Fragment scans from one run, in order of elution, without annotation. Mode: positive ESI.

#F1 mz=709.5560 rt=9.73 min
186.136:181 243.173:181 347.285:177 359.263:165 370.756:184 484.029:165 553.431:201 706.628:184 707.992:210 709.559:999

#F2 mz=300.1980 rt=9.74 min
90.970:517 133.090:799 149.095:564 156.981:635 217.118:658 245.224:999 247.064:658 283.233:611 284.174:635 293.216:564

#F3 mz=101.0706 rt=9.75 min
82.938:134 101.070:999

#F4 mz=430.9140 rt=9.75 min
158.962:576 158.992:304 170.963:323 199.076:266 206.001:309 226.952:999 228.951:281 362.920:614 375.144:266 429.284:490

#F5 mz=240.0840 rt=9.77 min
90.974:314 118.085:156 133.091:162 172.096:605 173.099:247 195.113:209 196.113:215 213.106:182 222.085:165 240.083:999

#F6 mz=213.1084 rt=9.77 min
109.101:398 124.105:140 130.084:351 195.120:492 195.143:507 196.089:312 197.095:445 213.109:999

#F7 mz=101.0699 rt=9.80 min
85.412:150 101.070:999

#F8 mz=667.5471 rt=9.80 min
132.991:96 225.878:93 298.870:104 301.218:114 354.842:96 386.210:96 407.819:99 546.360:126 665.522:131 667.547:999

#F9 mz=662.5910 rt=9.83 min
214.152:139 255.230:268 269.245:449 271.130:145 281.255:141 283.262:999 284.263:199 369.907:169 530.785:161 662.595:425

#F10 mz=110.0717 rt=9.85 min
88.005:270 89.005:215 97.006:330 106.017:400 110.073:999

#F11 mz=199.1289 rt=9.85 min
82.944:253 179.979:259 199.130:999

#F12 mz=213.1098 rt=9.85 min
130.086:127 133.087:270 141.067:250 148.007:245 153.105:290 177.110:178 195.116:138 196.153:92 197.070:357 213.108:999

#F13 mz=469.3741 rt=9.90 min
80.946:168 96.920:192 125.063:220 209.195:220 292.175:202 294.951:177 318.943:180 413.195:214 466.549:242 469.377:999

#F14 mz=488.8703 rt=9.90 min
141.159:368 158.958:502 213.016:339 216.922:432 226.948:999 295.087:380 309.699:333 365.120:333 427.262:333 487.329:584

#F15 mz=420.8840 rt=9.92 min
90.978:244 158.965:263 172.096:210 216.923:778 218.922:355 226.948:999 242.854:248 286.844:255 286.976:305 419.283:233

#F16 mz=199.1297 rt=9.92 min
82.944:370 148.974:443 150.970:387 158.975:298 159.100:451 168.093:282 178.964:290 182.957:427 184.083:354 199.130:999

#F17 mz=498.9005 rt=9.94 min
90.975:80 158.962:272 226.951:999 229.011:66 238.125:65 292.094:81 362.925:295 363.934:75 430.916:75 497.388:151

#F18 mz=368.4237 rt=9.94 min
97.102:86 113.133:79 123.119:96 184.884:116 187.100:84 205.001:83 233.072:90 301.202:133 313.200:80 368.422:999

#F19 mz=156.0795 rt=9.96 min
84.949:412 97.043:596 102.971:999 115.966:447 119.957:368 126.967:473 133.978:438 138.063:482 138.980:377 156.081:911

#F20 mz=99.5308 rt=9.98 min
79.002:73 79.017:312 80.991:72 87.003:137 88.023:999 90.010:75 96.008:220 97.008:211 97.027:574 98.006:285

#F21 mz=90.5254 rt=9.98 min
78.994:49 79.017:436 80.019:40 83.995:80 87.897:53 88.023:999 88.096:31

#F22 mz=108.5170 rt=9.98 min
86.007:92 87.004:162 88.022:122 89.009:112 90.943:88 95.031:109 96.009:390 96.024:110 98.013:999 100.013:196

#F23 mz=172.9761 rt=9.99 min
89.941:463 113.941:475 126.968:446 130.963:577 131.950:573 148.976:745 149.960:397 154.967:459 159.967:373 172.976:999

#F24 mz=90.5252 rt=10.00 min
78.015:75 78.931:80 79.018:510 80.021:65 87.003:111 87.019:114 88.023:999 89.020:124

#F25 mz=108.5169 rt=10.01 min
86.003:467 87.003:999 88.005:401 89.970:345 90.947:609 96.008:380 97.033:375 98.013:898 100.031:416 107.016:355

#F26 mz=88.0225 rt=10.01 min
79.016:481 86.005:421 88.024:999

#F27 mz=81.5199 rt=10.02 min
79.019:999 79.345:400 79.522:506 79.777:546

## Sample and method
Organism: Homo sapiens
Acquired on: maXis
Study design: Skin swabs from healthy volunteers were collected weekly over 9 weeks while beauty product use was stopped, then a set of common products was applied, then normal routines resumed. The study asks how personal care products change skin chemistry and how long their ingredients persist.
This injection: clinical group: healthy; method: C18 positive ESI, maXis Q-TOF; material: skin swab, Foot; time: week 0; treatment: personal products before study
Title: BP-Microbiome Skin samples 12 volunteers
